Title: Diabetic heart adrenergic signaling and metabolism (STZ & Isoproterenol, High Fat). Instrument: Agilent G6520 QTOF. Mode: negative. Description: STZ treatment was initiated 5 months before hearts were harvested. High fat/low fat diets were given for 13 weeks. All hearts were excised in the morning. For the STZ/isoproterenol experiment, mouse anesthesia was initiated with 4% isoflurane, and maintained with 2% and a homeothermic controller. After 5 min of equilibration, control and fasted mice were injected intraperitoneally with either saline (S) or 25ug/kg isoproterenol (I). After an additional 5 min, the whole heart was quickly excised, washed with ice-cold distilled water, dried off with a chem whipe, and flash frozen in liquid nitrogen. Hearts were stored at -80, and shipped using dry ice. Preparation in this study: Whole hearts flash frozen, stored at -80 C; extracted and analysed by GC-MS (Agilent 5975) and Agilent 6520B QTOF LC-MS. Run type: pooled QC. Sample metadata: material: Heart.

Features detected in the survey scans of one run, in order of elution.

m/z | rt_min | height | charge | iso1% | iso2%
409.290 | 4.47 | 2.4e3 | - | - | -
333.256 | 4.47 | 8.6e2 | - | - | -
801.476 | 4.49 | 9.1e2 | - | - | -
291.183 | 4.49 | 8.9e2 | - | - | -
297.131 | 4.50 | 1.7e3 | - | - | -
555.310 | 4.50 | 9.4e2 | - | - | -
959.587 | 4.50 | 8.9e2 | - | - | -
215.119 | 4.52 | 3.1e3 | - | - | -
344.118 | 4.52 | 9.6e2 | - | - | -
937.970 | 4.52 | 8.9e2 | - | - | -
131.057 | 4.54 | 3.9e3 | - | - | -
265.168 | 4.54 | 2.0e3 | - | - | -
157.114 | 4.55 | 1.9e3 | - | - | -
283.015 | 4.55 | 1.3e3 | - | - | -
335.207 | 4.55 | 9.9e2 | - | - | -
1053.504 | 4.55 | 9.1e2 | - | - | -
171.127 | 4.55 | 9.1e2 | - | - | -
505.240 | 4.55 | 8.7e2 | - | - | -
408.275 | 4.55 | 8.5e2 | - | - | -
221.143 | 4.57 | 3.7e3 | 1 | 26 | -
407.274 | 4.57 | 1.6e3 | - | - | -
480.284 | 4.57 | 9.0e2 | - | - | -
203.983 | 4.59 | 1.2e3 | - | - | -
437.149 | 4.59 | 9.3e2 | - | - | -
898.459 | 4.60 | 3.6e3 | - | - | -
900.461 | 4.60 | 2.9e3 | - | - | -
357.031 | 4.60 | 1.2e3 | - | - | -
1051.504 | 4.60 | 8.7e2 | - | - | -
212.058 | 4.63 | 1.8e3 | - | - | -
1089.640 | 4.63 | 1.4e3 | - | - | -
385.245 | 4.65 | 1.2e3 | - | - | -
407.140 | 4.65 | 1.1e3 | 1 | 38 | -
383.274 | 4.65 | 1.0e3 | - | - | -
198.147 | 4.67 | 1.7e3 | - | - | -
570.443 | 4.67 | 1.3e3 | - | - | -
805.518 | 4.67 | 1.0e3 | - | - | -
289.061 | 4.67 | 8.7e2 | - | - | -
242.172 | 4.68 | 3.3e3 | - | - | -
89.037 | 4.68 | 2.8e3 | - | - | -
343.055 | 4.68 | 1.9e3 | - | - | -
901.463 | 4.68 | 1.4e3 | - | - | -
899.462 | 4.70 | 1.7e3 | - | - | -
1051.506 | 4.70 | 9.6e2 | 1 | 63 | -
806.515 | 4.70 | 9.4e2 | - | - | -
153.015 | 4.72 | 2.0e3 | - | - | -
719.441 | 4.72 | 1.3e3 | - | - | -
317.110 | 4.72 | 1.1e3 | - | - | -
940.560 | 4.73 | 2.0e3 | - | - | -
993.549 | 4.75 | 3.7e3 | - | - | -
288.069 | 4.75 | 2.6e3 | - | - | -
711.915 | 4.75 | 9.4e2 | - | - | -
147.036 | 4.77 | 3.3e3 | - | - | -
195.128 | 4.77 | 2.7e3 | - | - | -
170.002 | 4.77 | 1.5e3 | - | - | -
996.550 | 4.77 | 9.9e2 | - | - | -
356.117 | 4.77 | 9.6e2 | - | - | -
112.978 | 4.77 | 8.8e2 | - | - | -
228.069 | 4.78 | 2.5e3 | - | - | -
147.988 | 4.78 | 1.3e3 | - | - | -
399.017 | 4.78 | 1.1e3 | - | - | -
594.487 | 4.78 | 1.1e3 | - | - | -
165.065 | 4.80 | 3.9e3 | - | - | -
994.552 | 4.80 | 2.3e3 | - | - | -
168.010 | 4.80 | 1.8e3 | - | - | -
223.155 | 4.80 | 1.3e3 | - | - | -
381.107 | 4.80 | 1.0e3 | - | - | -
761.467 | 4.82 | 1.1e3 | - | - | -
761.546 | 4.82 | 1.1e3 | - | - | -
969.590 | 4.82 | 8.6e2 | 1 | 66 | -
941.564 | 4.83 | 1.3e3 | 1 | 35 | -
186.147 | 4.83 | 1.0e3 | - | - | -
804.519 | 4.85 | 2.2e3 | - | - | -
1088.637 | 4.87 | 2.2e3 | - | - | -
570.447 | 4.87 | 1.2e3 | 1 | 59 | -
836.514 | 4.90 | 3.5e3 | - | - | -
237.138 | 4.90 | 2.5e3 | 1 | 26 | -
995.550 | 4.90 | 2.2e3 | - | - | -
437.149 | 4.90 | 1.3e3 | - | - | -
224.155 | 4.90 | 1.2e3 | - | - | -
245.967 | 4.90 | 1.1e3 | - | - | -
98.001 | 4.90 | 1.1e3 | - | - | -
272.218 | 4.90 | 1.0e3 | - | - | -
113.045 | 4.90 | 8.9e2 | - | - | -
236.093 | 4.92 | 2.1e3 | - | - | -
494.104 | 4.92 | 1.6e3 | - | - | -
845.501 | 4.92 | 1.1e3 | - | - | -
902.460 | 4.92 | 8.5e2 | - | - | -
751.429 | 4.93 | 1.5e3 | - | - | -
257.221 | 4.93 | 1.2e3 | - | - | -
337.222 | 4.93 | 1.1e3 | - | - | -
312.211 | 4.93 | 9.4e2 | - | - | -
267.151 | 4.95 | 1.6e3 | - | - | -
452.120 | 4.95 | 1.6e3 | - | - | -
305.079 | 4.95 | 9.6e2 | - | - | -
269.207 | 4.97 | 2.1e3 | - | - | -
168.998 | 4.97 | 1.7e3 | - | - | -
193.113 | 4.97 | 9.1e2 | - | - | -
145.992 | 4.98 | 3.4e3 | - | - | -
241.080 | 4.98 | 2.6e3 | - | - | -
247.964 | 5.00 | 9.5e2 | - | - | -
282.071 | 5.02 | 4.7e3 | - | - | -
311.208 | 5.02 | 4.6e3 | 1 | 22 | -
452.122 | 5.02 | 1.7e3 | - | - | -
150.032 | 5.02 | 1.4e3 | - | - | -
251.183 | 5.02 | 1.0e3 | - | - | -
213.952 | 5.03 | 1.9e3 | - | - | -
837.518 | 5.03 | 1.9e3 | - | - | -
959.941 | 5.03 | 1.4e3 | - | - | -
791.513 | 5.05 | 3.8e3 | - | - | -
473.163 | 5.05 | 2.3e3 | - | - | -
963.612 | 5.05 | 1.1e3 | - | - | -
501.279 | 5.05 | 1.0e3 | - | - | -
810.482 | 5.05 | 9.9e2 | - | - | -
589.195 | 5.05 | 8.6e2 | - | - | -
978.943 | 5.07 | 4.2e3 | - | - | -
301.077 | 5.07 | 1.6e3 | - | - | -
474.171 | 5.07 | 1.3e3 | - | - | -
287.144 | 5.08 | 1.0e3 | - | - | -
97.022 | 5.10 | 1.7e3 | - | - | -
183.128 | 5.10 | 1.3e3 | - | - | -
940.552 | 5.10 | 8.9e2 | - | - | -
961.606 | 5.12 | 4.2e3 | - | - | -
359.103 | 5.12 | 1.1e3 | - | - | -
210.091 | 5.12 | 8.5e2 | - | - | -
1051.029 | 5.13 | 1.5e3 | - | - | -
170.004 | 5.13 | 1.4e3 | - | - | -
278.209 | 5.13 | 1.2e3 | - | - | -
221.058 | 5.13 | 1.1e3 | - | - | -
271.095 | 5.13 | 9.8e2 | - | - | -
255.363 | 5.13 | 8.6e2 | - | - | -
337.297 | 5.15 | 9.2e2 | - | - | -
805.523 | 5.17 | 1.3e3 | - | - | -
962.610 | 5.18 | 2.5e3 | - | - | -
762.523 | 5.18 | 1.0e3 | - | - | -
265.097 | 5.18 | 9.8e2 | - | - | -
185.107 | 5.20 | 1.3e3 | - | - | -
745.459 | 5.22 | 2.3e3 | - | - | -
180.050 | 5.22 | 1.1e3 | - | - | -
278.207 | 5.22 | 1.0e3 | - | - | -
172.949 | 5.22 | 8.9e2 | - | - | -
719.441 | 5.23 | 1.8e3 | 1 | 52 | -
534.468 | 5.23 | 1.2e3 | - | - | -
169.113 | 5.25 | 2.3e3 | - | - | -
253.133 | 5.25 | 2.0e3 | - | - | -
832.598 | 5.25 | 1.5e3 | - | - | -
301.080 | 5.25 | 1.3e3 | - | - | -
1121.984 | 5.25 | 9.7e2 | - | - | -
199.155 | 5.25 | 9.4e2 | - | - | -
257.219 | 5.27 | 1.3e3 | - | - | -
743.462 | 5.27 | 9.2e2 | - | - | -
212.055 | 5.28 | 2.7e3 | - | - | -
452.120 | 5.31 | 1.3e3 | - | - | -
480.066 | 5.31 | 9.5e2 | - | - | -
300.079 | 5.31 | 9.1e2 | - | - | -
305.040 | 5.33 | 3.5e3 | - | - | -
938.603 | 5.33 | 3.1e3 | - | - | -
211.991 | 5.33 | 3.0e3 | - | - | -
211.120 | 5.33 | 1.8e3 | - | - | -
501.224 | 5.33 | 1.0e3 | - | - | -
113.046 | 5.33 | 8.8e2 | - | - | -
833.603 | 5.33 | 8.5e2 | - | - | -
919.596 | 5.36 | 3.2e3 | - | - | -
737.505 | 5.36 | 1.4e3 | - | - | -
210.088 | 5.36 | 1.1e3 | - | - | -
287.147 | 5.36 | 1.1e3 | - | - | -
1131.565 | 5.36 | 9.9e2 | - | - | -
465.135 | 5.36 | 9.0e2 | - | - | -
769.474 | 5.38 | 3.7e3 | - | - | -
939.603 | 5.38 | 9.5e2 | - | - | -
180.046 | 5.40 | 1.2e3 | - | - | -
893.549 | 5.40 | 1.2e3 | - | - | -
130.156 | 5.40 | 1.1e3 | - | - | -
380.076 | 5.40 | 8.8e2 | - | - | -
501.230 | 5.41 | 1.0e3 | - | - | -
773.496 | 5.41 | 1.0e3 | - | - | -
480.063 | 5.41 | 1.0e3 | - | - | -
243.183 | 5.41 | 9.8e2 | - | - | -
991.919 | 5.41 | 9.6e2 | - | - | -
436.081 | 5.43 | 2.6e3 | - | - | -
478.064 | 5.43 | 2.3e3 | - | - | -
1130.559 | 5.43 | 1.4e3 | - | - | -
170.004 | 5.43 | 1.1e3 | - | - | -
315.239 | 5.45 | 3.2e3 | 1 | 19 | -
228.120 | 5.45 | 2.1e3 | - | - | -
913.598 | 5.45 | 1.9e3 | - | - | -
746.461 | 5.45 | 1.5e3 | - | - | -
379.341 | 5.45 | 9.9e2 | - | - | -
313.223 | 5.46 | 3.1e3 | - | - | -
891.563 | 5.46 | 3.0e3 | - | - | -
573.150 | 5.46 | 2.3e3 | - | - | -
115.053 | 5.46 | 9.0e2 | - | - | -
173.108 | 5.50 | 3.6e3 | - | - | -
108.013 | 5.50 | 3.0e3 | - | - | -
920.599 | 5.50 | 2.0e3 | - | - | -
161.036 | 5.50 | 1.8e3 | - | - | -
271.088 | 5.50 | 1.2e3 | - | - | -
696.232 | 5.51 | 1.3e3 | - | - | -
349.109 | 5.51 | 1.2e3 | - | - | -
852.532 | 5.51 | 9.0e2 | - | - | -
762.497 | 5.53 | 1.1e3 | - | - | -
535.133 | 5.55 | 4.1e3 | - | - | -
794.506 | 5.55 | 1.3e3 | - | - | -
1108.574 | 5.55 | 1.2e3 | 1 | 68 | -
502.091 | 5.55 | 9.0e2 | - | - | -
937.971 | 5.55 | 8.8e2 | - | - | -
306.041 | 5.55 | 8.8e2 | - | - | -
581.207 | 5.56 | 2.1e3 | 1 | 35 | -
340.991 | 5.56 | 1.6e3 | - | - | -
1075.613 | 5.56 | 1.2e3 | - | - | -
573.139 | 5.58 | 1.8e3 | - | - | -
327.015 | 5.60 | 4.5e3 | 1 | 18 | -
304.038 | 5.60 | 2.0e3 | - | - | -
543.119 | 5.60 | 1.7e3 | - | - | -
180.043 | 5.60 | 1.4e3 | - | - | -
292.156 | 5.61 | 2.3e3 | - | - | -
841.940 | 5.61 | 2.0e3 | - | - | -
609.166 | 5.61 | 1.7e3 | - | - | -
536.136 | 5.61 | 1.5e3 | - | - | -
718.214 | 5.63 | 2.1e3 | 1 | 40 | -
710.163 | 5.63 | 9.7e2 | - | - | -
1048.598 | 5.65 | 3.1e3 | - | - | -
761.545 | 5.65 | 1.3e3 | - | - | -
639.166 | 5.65 | 9.7e2 | - | - | -
488.227 | 5.66 | 1.5e3 | - | - | -
207.001 | 5.66 | 9.8e2 | - | - | -
403.340 | 5.66 | 8.6e2 | - | - | -
211.069 | 5.70 | 2.0e3 | - | - | -
466.134 | 5.70 | 1.8e3 | - | - | -
180.048 | 5.70 | 1.3e3 | - | - | -
625.236 | 5.70 | 1.3e3 | 1 | 35 | -
353.326 | 5.71 | 2.6e3 | - | - | -
177.031 | 5.71 | 1.1e3 | - | - | -
222.079 | 5.73 | 1.8e3 | - | - | -
615.071 | 5.73 | 1.3e3 | 1 | 35 | -
153.042 | 5.73 | 1.1e3 | - | - | -
488.116 | 5.75 | 2.3e3 | 1 | 26 | -
1049.602 | 5.75 | 2.1e3 | - | - | -
888.593 | 5.75 | 2.0e3 | 1 | 35 | -
857.331 | 5.75 | 1.2e3 | 1 | 43 | -
208.058 | 5.75 | 1.0e3 | - | - | -
464.135 | 5.76 | 3.7e3 | 1 | 42 | -
254.063 | 5.76 | 1.8e3 | - | - | -
354.330 | 5.76 | 9.2e2 | - | - | -
188.127 | 5.80 | 1.5e3 | - | - | -
487.120 | 5.80 | 1.4e3 | - | - | -
479.155 | 5.80 | 1.1e3 | - | - | -
442.108 | 5.80 | 1.1e3 | - | - | -
213.138 | 5.80 | 9.2e2 | - | - | -
239.064 | 5.81 | 2.4e3 | - | - | -
284.254 | 5.81 | 1.7e3 | - | - | -
271.089 | 5.81 | 1.3e3 | - | - | -
1056.601 | 5.81 | 1.2e3 | - | - | -
349.094 | 5.81 | 1.1e3 | - | - | -
1050.607 | 5.81 | 9.2e2 | - | - | -
134.020 | 5.81 | 9.1e2 | - | - | -
647.217 | 5.83 | 1.7e3 | - | - | -
1024.599 | 5.83 | 1.6e3 | 1 | 73 | -
538.168 | 5.83 | 1.5e3 | - | - | -
695.440 | 5.83 | 1.3e3 | - | - | -
217.019 | 5.83 | 1.0e3 | - | - | -
846.519 | 5.83 | 9.9e2 | - | - | -
384.971 | 5.83 | 8.8e2 | - | - | -
289.042 | 5.85 | 4.8e3 | 1 | 14 | -
845.526 | 5.85 | 2.1e3 | - | - | -
185.110 | 5.85 | 9.5e2 | - | - | -
196.064 | 5.86 | 4.6e3 | - | - | -
767.510 | 5.88 | 1.8e3 | - | - | -
821.510 | 5.88 | 1.4e3 | - | - | -
824.510 | 5.90 | 4.9e3 | - | - | -
727.433 | 5.90 | 8.5e2 | - | - | -
157.003 | 5.91 | 1.7e3 | - | - | -
893.566 | 5.91 | 1.3e3 | - | - | -
558.445 | 5.91 | 9.5e2 | - | - | -
185.106 | 5.91 | 8.6e2 | - | - | -
544.078 | 5.91 | 8.5e2 | - | - | -
165.082 | 5.93 | 1.3e3 | - | - | -
450.141 | 5.93 | 1.2e3 | - | - | -
744.472 | 5.93 | 9.6e2 | - | - | -
766.507 | 5.94 | 3.1e3 | - | - | -
887.592 | 5.94 | 2.8e3 | - | - | -
825.512 | 5.94 | 2.7e3 | - | - | -
780.520 | 5.94 | 1.9e3 | - | - | -
101.018 | 5.94 | 1.6e3 | - | - | -
722.459 | 5.94 | 1.5e3 | - | - | -
382.975 | 5.94 | 1.1e3 | - | - | -
882.548 | 5.94 | 9.4e2 | 1 | 54 | -
341.076 | 5.94 | 8.5e2 | - | - | -
753.448 | 5.94 | 8.5e2 | 1 | 68 | -
198.061 | 5.96 | 2.5e3 | - | - | -
160.089 | 5.96 | 1.7e3 | - | - | -
155.098 | 5.98 | 1.6e3 | - | - | -
284.252 | 5.98 | 1.4e3 | - | - | -
813.507 | 5.98 | 1.4e3 | - | - | -
407.138 | 5.98 | 1.2e3 | - | - | -
309.264 | 5.98 | 1.0e3 | - | - | -
180.047 | 5.99 | 1.4e3 | - | - | -
217.018 | 6.01 | 1.2e3 | - | - | -
781.522 | 6.01 | 1.1e3 | - | - | -
222.090 | 6.01 | 9.1e2 | - | - | -
871.567 | 6.01 | 8.6e2 | - | - | -
874.557 | 6.03 | 1.7e3 | 1 | 60 | -
429.355 | 6.03 | 9.8e2 | - | - | -
328.218 | 6.03 | 9.1e2 | - | - | -
349.103 | 6.03 | 9.1e2 | - | - | -
144.102 | 6.03 | 8.7e2 | - | - | -
721.454 | 6.04 | 2.0e3 | - | - | -
172.948 | 6.04 | 1.8e3 | - | - | -
331.251 | 6.04 | 9.6e2 | - | - | -
806.525 | 6.06 | 1.3e3 | 1 | 56 | -
249.133 | 6.08 | 2.1e3 | - | - | -
838.523 | 6.08 | 1.2e3 | - | - | -
895.579 | 6.08 | 1.2e3 | - | - | -
877.559 | 6.09 | 1.2e3 | - | - | -
744.493 | 6.09 | 1.0e3 | - | - | -
57.030 | 6.09 | 8.5e2 | - | - | -
774.499 | 6.11 | 1.7e3 | 1 | 53 | -
221.061 | 6.13 | 1.3e3 | - | - | -
159.093 | 6.14 | 2.3e3 | - | - | -
185.108 | 6.14 | 8.8e2 | - | - | -
742.511 | 6.16 | 3.2e3 | - | - | -
110.969 | 6.16 | 1.9e3 | - | - | -
359.102 | 6.16 | 8.9e2 | - | - | -
812.503 | 6.18 | 2.3e3 | - | - | -
177.081 | 6.18 | 1.1e3 | - | - | -
769.491 | 6.18 | 1.1e3 | - | - | -
305.235 | 6.18 | 9.6e2 | - | - | -
858.551 | 6.19 | 1.4e3 | - | - | -
158.973 | 6.19 | 1.2e3 | - | - | -
154.938 | 6.19 | 1.1e3 | - | - | -
846.557 | 6.21 | 2.5e3 | 1 | 34 | -
880.556 | 6.21 | 1.6e3 | - | - | -
699.463 | 6.21 | 9.5e2 | - | - | -
756.522 | 6.23 | 3.0e3 | 1 | 58 | 23
730.456 | 6.23 | 1.2e3 | - | - | -
672.443 | 6.23 | 1.0e3 | - | - | -
753.449 | 6.23 | 1.0e3 | - | - | -
465.149 | 6.23 | 1.0e3 | - | - | -
753.439 | 6.24 | 1.1e3 | - | - | -
116.959 | 6.24 | 1.0e3 | - | - | -
698.461 | 6.26 | 2.7e3 | - | - | -
743.511 | 6.26 | 1.9e3 | - | - | -
744.480 | 6.26 | 1.2e3 | - | - | -
329.235 | 6.28 | 1.6e3 | - | - | -
777.482 | 6.28 | 1.5e3 | - | - | -
731.460 | 6.28 | 1.0e3 | - | - | -
599.213 | 6.29 | 2.0e3 | - | - | -
94.918 | 6.29 | 1.0e3 | - | - | -
208.056 | 6.29 | 1.0e3 | - | - | -
726.482 | 6.29 | 1.0e3 | - | - | -
778.496 | 6.29 | 8.8e2 | - | - | -
852.545 | 6.31 | 4.2e3 | - | - | -
343.109 | 6.31 | 2.1e3 | - | - | -
894.558 | 6.31 | 9.3e2 | - | - | -
671.441 | 6.33 | 1.8e3 | - | - | -
876.545 | 6.33 | 1.7e3 | - | - | -
796.500 | 6.33 | 1.3e3 | 1 | 68 | 33
693.422 | 6.33 | 1.2e3 | - | - | -
208.059 | 6.33 | 9.4e2 | - | - | -
821.522 | 6.34 | 2.5e3 | - | - | -
853.548 | 6.36 | 2.2e3 | - | - | -
243.034 | 6.36 | 1.9e3 | - | - | -
723.470 | 6.36 | 1.6e3 | - | - | -
814.516 | 6.36 | 1.4e3 | 1 | 57 | -
303.042 | 6.36 | 1.0e3 | - | - | -
173.104 | 6.38 | 3.0e3 | - | - | -
880.551 | 6.38 | 1.7e3 | - | - | -
1009.976 | 6.38 | 8.8e2 | - | - | -
215.024 | 6.39 | 1.4e3 | - | - | -
201.103 | 6.39 | 9.9e2 | - | - | -
465.136 | 6.39 | 8.9e2 | - | - | -
878.559 | 6.41 | 3.4e3 | - | - | -
378.073 | 6.41 | 2.4e3 | - | - | -
137.016 | 6.41 | 2.0e3 | - | - | -
782.535 | 6.41 | 1.4e3 | 1 | 57 | -
724.474 | 6.41 | 1.2e3 | - | - | -
739.485 | 6.41 | 1.1e3 | - | - | -
874.553 | 6.41 | 1.1e3 | - | - | -
856.517 | 6.43 | 1.1e3 | - | - | -
697.455 | 6.44 | 4.4e3 | - | - | -
116.957 | 6.44 | 1.0e3 | - | - | -
872.583 | 6.46 | 9.1e2 | - | - | -
829.534 | 6.48 | 1.2e3 | - | - | -
92.922 | 6.49 | 1.5e3 | - | - | -
292.059 | 6.49 | 1.3e3 | - | - | -
801.518 | 6.49 | 1.0e3 | - | - | -
854.532 | 6.51 | 2.2e3 | - | - | -
93.028 | 6.51 | 1.5e3 | - | - | -
221.058 | 6.51 | 1.5e3 | - | - | -
855.523 | 6.51 | 1.2e3 | - | - | -
829.523 | 6.51 | 1.2e3 | - | - | -
776.515 | 6.51 | 1.1e3 | - | - | -
171.094 | 6.53 | 4.1e3 | - | - | -
879.568 | 6.53 | 1.8e3 | - | - | -
871.580 | 6.53 | 1.5e3 | 1 | 63 | -
393.357 | 6.54 | 1.2e3 | - | - | -
380.073 | 6.54 | 1.1e3 | - | - | -
331.247 | 6.54 | 9.8e2 | - | - | -
744.490 | 6.54 | 8.9e2 | - | - | -
738.480 | 6.56 | 2.1e3 | - | - | -
804.520 | 6.56 | 1.4e3 | - | - | -
